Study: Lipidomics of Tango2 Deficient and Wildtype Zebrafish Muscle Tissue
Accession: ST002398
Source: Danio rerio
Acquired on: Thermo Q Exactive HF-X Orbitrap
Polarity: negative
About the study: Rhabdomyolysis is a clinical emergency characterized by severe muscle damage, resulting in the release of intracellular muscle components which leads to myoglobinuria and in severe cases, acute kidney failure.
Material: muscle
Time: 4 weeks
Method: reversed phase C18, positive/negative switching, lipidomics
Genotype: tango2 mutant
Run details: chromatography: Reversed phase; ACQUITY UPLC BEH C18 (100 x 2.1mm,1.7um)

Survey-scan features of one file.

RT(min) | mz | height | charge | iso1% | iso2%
16.47 | 433.010 | 1.7e5 | - | - | -
16.49 | 1566.969 | 3.4e5 | - | - | -
16.49 | 298.994 | 1.7e5 | - | - | -
16.51 | 889.070 | 2.1e5 | - | - | -
16.51 | 358.994 | 1.9e5 | - | - | -
16.51 | 240.990 | 1.6e5 | - | - | -
16.54 | 813.072 | 2.5e5 | - | - | -
16.54 | 539.032 | 2.2e5 | - | - | -
16.54 | 365.003 | 1.9e5 | - | - | -
16.56 | 218.919 | 9.7e5 | - | - | -
16.56 | 209.834 | 2.4e5 | - | - | -
16.56 | 290.987 | 1.8e5 | - | - | -
16.58 | 339.200 | 4.1e5 | - | - | -
16.58 | 257.003 | 1.5e5 | - | - | -
16.61 | 411.006 | 3.8e5 | - | - | -
16.61 | 423.007 | 1.9e5 | - | - | -
16.63 | 1138.185 | 1.1e6 | 1 | 86 | 47
16.63 | 204.940 | 6.7e5 | - | - | -
16.63 | 395.011 | 2.2e5 | - | - | -
16.63 | 465.788 | 2.0e5 | - | - | -
16.65 | 370.993 | 3.8e5 | - | - | -
16.65 | 420.990 | 2.2e5 | - | - | -
16.65 | 444.106 | 2.1e5 | - | - | -
16.65 | 219.892 | 2.1e5 | - | - | -
16.65 | 345.015 | 2.1e5 | - | - | -
16.65 | 250.994 | 2.0e5 | - | - | -
16.68 | 1451.995 | 2.6e5 | - | - | -
16.68 | 1237.261 | 1.8e5 | - | - | -
16.70 | 416.075 | 1.9e5 | - | - | -
16.70 | 1255.276 | 1.8e5 | - | - | -
16.72 | 862.525 | 2.9e5 | - | - | -
16.75 | 730.621 | 4.8e5 | - | - | -
16.75 | 309.174 | 4.3e5 | - | - | -
16.75 | 762.601 | 3.5e5 | - | - | -
16.75 | 857.911 | 3.4e5 | 1 | 82 | -
16.75 | 440.997 | 2.5e5 | - | - | -
16.75 | 261.775 | 2.4e5 | - | - | -
16.75 | 379.000 | 2.1e5 | - | - | -
16.77 | 599.051 | 2.4e5 | - | - | -
16.77 | 719.589 | 2.2e5 | - | - | -
16.77 | 275.824 | 1.7e5 | - | - | -
16.80 | 701.514 | 4.0e5 | - | - | -
16.80 | 864.542 | 3.8e5 | - | - | -
16.80 | 536.795 | 3.8e5 | - | - | -
16.80 | 405.016 | 2.6e5 | - | - | -
16.80 | 726.647 | 2.5e5 | - | - | -
16.80 | 867.086 | 2.4e5 | - | - | -
16.80 | 296.997 | 2.1e5 | - | - | -
16.82 | 293.180 | 1.0e6 | - | - | -
16.82 | 913.973 | 7.4e5 | 1 | 77 | -
16.82 | 227.795 | 3.9e5 | - | - | -
16.84 | 321.210 | 2.7e5 | - | - | -
16.84 | 203.941 | 2.4e5 | - | - | -
16.84 | 344.996 | 1.9e5 | - | - | -
16.87 | 218.920 | 6.0e5 | - | - | -
16.87 | 539.032 | 2.7e5 | - | - | -
16.87 | 401.021 | 2.1e5 | - | - | -
16.89 | 1210.247 | 5.2e5 | 1 | 82 | -
16.89 | 1666.965 | 2.9e5 | - | - | -
16.89 | 837.550 | 2.4e5 | - | - | -
16.92 | 745.612 | 1.0e6 | - | - | -
16.92 | 254.986 | 3.8e5 | - | - | -
16.92 | 412.853 | 3.5e5 | - | - | -
16.92 | 425.022 | 1.9e5 | - | - | -
16.92 | 455.013 | 1.8e5 | - | - | -
16.92 | 435.008 | 1.7e5 | - | - | -
16.94 | 863.525 | 1.1e6 | - | - | -
16.94 | 927.989 | 9.4e5 | 1 | 73 | -
16.94 | 226.971 | 2.3e5 | - | - | -
16.94 | 242.986 | 2.0e5 | - | - | -
16.94 | 358.994 | 1.9e5 | - | - | -
16.96 | 294.183 | 2.1e5 | - | - | -
16.96 | 395.012 | 1.9e5 | - | - | -
16.99 | 813.073 | 3.7e5 | - | - | -
16.99 | 201.941 | 3.4e5 | - | - | -
16.99 | 247.000 | 2.2e5 | - | - | -
17.01 | 297.870 | 9.0e5 | - | - | -
17.01 | 301.863 | 3.2e5 | - | - | -
17.01 | 436.028 | 2.7e5 | - | - | -
17.01 | 532.800 | 2.7e5 | - | - | -
17.01 | 341.109 | 2.6e5 | - | - | -
17.01 | 1451.996 | 2.2e5 | - | - | -
17.01 | 379.000 | 2.0e5 | - | - | -
17.01 | 612.039 | 1.8e5 | - | - | -
17.04 | 261.893 | 7.4e5 | - | - | -
17.04 | 228.990 | 2.9e5 | - | - | -
17.04 | 361.009 | 2.2e5 | - | - | -
17.04 | 511.038 | 2.0e5 | - | - | -
17.06 | 353.200 | 4.0e5 | - | - | -
17.06 | 387.024 | 3.1e5 | - | - | -
17.06 | 373.010 | 2.4e5 | - | - | -
17.06 | 719.589 | 2.3e5 | - | - | -
17.06 | 215.868 | 2.0e5 | - | - | -
17.08 | 863.626 | 3.7e5 | - | - | -
17.08 | 266.152 | 3.6e5 | - | - | -
17.08 | 449.004 | 2.2e5 | - | - | -
17.08 | 353.003 | 2.0e5 | - | - | -
17.08 | 408.991 | 1.9e5 | - | - | -
17.08 | 461.793 | 1.8e5 | - | - | -
17.11 | 1180.232 | 8.3e5 | 1 | 86 | 48
17.11 | 746.615 | 6.2e5 | 1 | 33 | -
17.11 | 311.169 | 5.3e5 | - | - | -
17.11 | 481.010 | 2.5e5 | - | - | -
17.11 | 736.588 | 2.4e5 | - | - | -
17.13 | 531.799 | 6.6e5 | 1 | 47 | -
17.13 | 218.924 | 4.8e5 | - | - | -
17.13 | 725.643 | 3.5e5 | - | - | -
17.13 | 496.103 | 3.4e5 | - | - | -
17.13 | 248.996 | 2.7e5 | - | - | -
17.13 | 283.945 | 2.2e5 | - | - | -
17.13 | 396.879 | 2.2e5 | - | - | -
17.15 | 862.612 | 1.2e6 | - | - | -
17.15 | 729.618 | 7.6e5 | - | - | -
17.15 | 301.675 | 4.5e5 | - | - | -
17.15 | 471.025 | 2.9e5 | - | - | -
17.15 | 235.926 | 2.6e5 | - | - | -
17.15 | 823.075 | 2.2e5 | - | - | -
17.20 | 554.842 | 3.1e5 | - | - | -
17.20 | 232.932 | 2.4e5 | - | - | -
17.23 | 539.788 | 9.9e5 | 1 | 33 | -
17.23 | 863.502 | 7.7e5 | - | - | -
17.23 | 861.602 | 2.9e5 | - | - | -
17.23 | 254.987 | 1.9e5 | - | - | -
17.25 | 206.942 | 3.4e5 | - | - | -
17.25 | 899.957 | 2.9e5 | - | - | -
17.25 | 867.083 | 2.3e5 | - | - | -
17.25 | 204.989 | 2.2e5 | - | - | -
17.25 | 223.839 | 2.1e5 | - | - | -
17.27 | 863.552 | 8.5e5 | - | - | -
17.27 | 299.867 | 7.5e5 | - | - | -
17.27 | 209.834 | 2.5e5 | - | - | -
17.27 | 425.022 | 2.0e5 | - | - | -
17.27 | 415.018 | 1.8e5 | - | - | -
17.27 | 680.029 | 1.8e5 | - | - | -
17.30 | 1075.078 | 3.4e5 | - | - | -
17.30 | 762.602 | 2.5e5 | - | - | -
17.30 | 702.517 | 2.5e5 | - | - | -
17.32 | 465.787 | 2.7e5 | - | - | -
17.32 | 332.113 | 2.5e5 | - | - | -
17.32 | 352.854 | 1.8e5 | - | - | -
17.35 | 553.841 | 6.4e5 | - | - | -
17.35 | 813.073 | 3.0e5 | - | - | -
17.35 | 296.997 | 2.1e5 | - | - | -
17.35 | 339.007 | 1.8e5 | - | - | -
17.37 | 863.616 | 4.4e5 | - | - | -
17.37 | 956.020 | 4.0e5 | - | - | -
17.37 | 1252.290 | 3.1e5 | - | - | -
17.37 | 226.971 | 2.5e5 | - | - | -
17.37 | 418.072 | 2.1e5 | - | - | -
17.37 | 288.991 | 1.8e5 | - | - | -
17.40 | 957.024 | 4.0e5 | - | - | -
17.40 | 202.939 | 3.9e5 | - | - | -
17.40 | 374.245 | 3.0e5 | - | - | -
17.40 | 416.075 | 2.5e5 | - | - | -
17.42 | 225.798 | 5.6e5 | - | - | -
17.42 | 382.137 | 2.5e5 | - | - | -
17.44 | 420.991 | 2.3e5 | - | - | -
17.44 | 331.000 | 2.2e5 | - | - | -
17.47 | 970.035 | 2.9e5 | - | - | -
17.47 | 341.003 | 2.9e5 | - | - | -
17.47 | 861.055 | 2.5e5 | - | - | -
17.47 | 444.107 | 2.5e5 | - | - | -
17.47 | 263.772 | 2.0e5 | - | - | -
17.47 | 549.846 | 1.8e5 | - | - | -
17.49 | 494.106 | 5.9e5 | - | - | -
17.49 | 412.853 | 3.1e5 | - | - | -
17.49 | 323.812 | 2.4e5 | - | - | -
17.52 | 1075.078 | 2.4e5 | - | - | -
17.54 | 492.110 | 5.4e5 | - | - | -
17.54 | 201.835 | 2.1e5 | - | - | -
17.57 | 203.941 | 2.7e5 | - | - | -
17.57 | 218.912 | 2.7e5 | - | - | -
17.59 | 863.509 | 8.5e5 | - | - | -
17.59 | 218.920 | 7.2e5 | - | - | -
17.59 | 461.003 | 2.4e5 | - | - | -
17.59 | 456.133 | 1.5e5 | - | - | -
17.61 | 301.687 | 4.0e5 | - | - | -
17.61 | 680.029 | 1.8e5 | - | - | -
17.64 | 823.075 | 3.7e5 | - | - | -
17.64 | 218.928 | 3.0e5 | - | - | -
17.64 | 248.996 | 2.2e5 | - | - | -
17.66 | 1566.970 | 2.8e5 | - | - | -
17.66 | 665.216 | 2.4e5 | - | - | -
17.66 | 396.879 | 1.6e5 | - | - | -
17.69 | 835.536 | 4.1e5 | - | - | -
17.69 | 539.031 | 2.6e5 | - | - | -
17.71 | 545.173 | 2.6e5 | - | - | -
17.71 | 599.050 | 1.8e5 | - | - | -
17.74 | 299.919 | 4.6e5 | - | - | -
17.74 | 235.926 | 2.5e5 | - | - | -
17.76 | 862.529 | 3.0e5 | - | - | -
17.78 | 863.529 | 1.2e6 | - | - | -
17.78 | 471.025 | 2.2e5 | - | - | -
17.81 | 332.997 | 2.4e5 | - | - | -
17.81 | 465.787 | 2.3e5 | - | - | -
17.81 | 201.835 | 1.7e5 | - | - | -
17.83 | 788.547 | 4.2e5 | - | - | -
17.83 | 301.674 | 3.6e5 | - | - | -
17.83 | 612.040 | 2.0e5 | - | - | -
17.86 | 863.613 | 4.0e5 | - | - | -
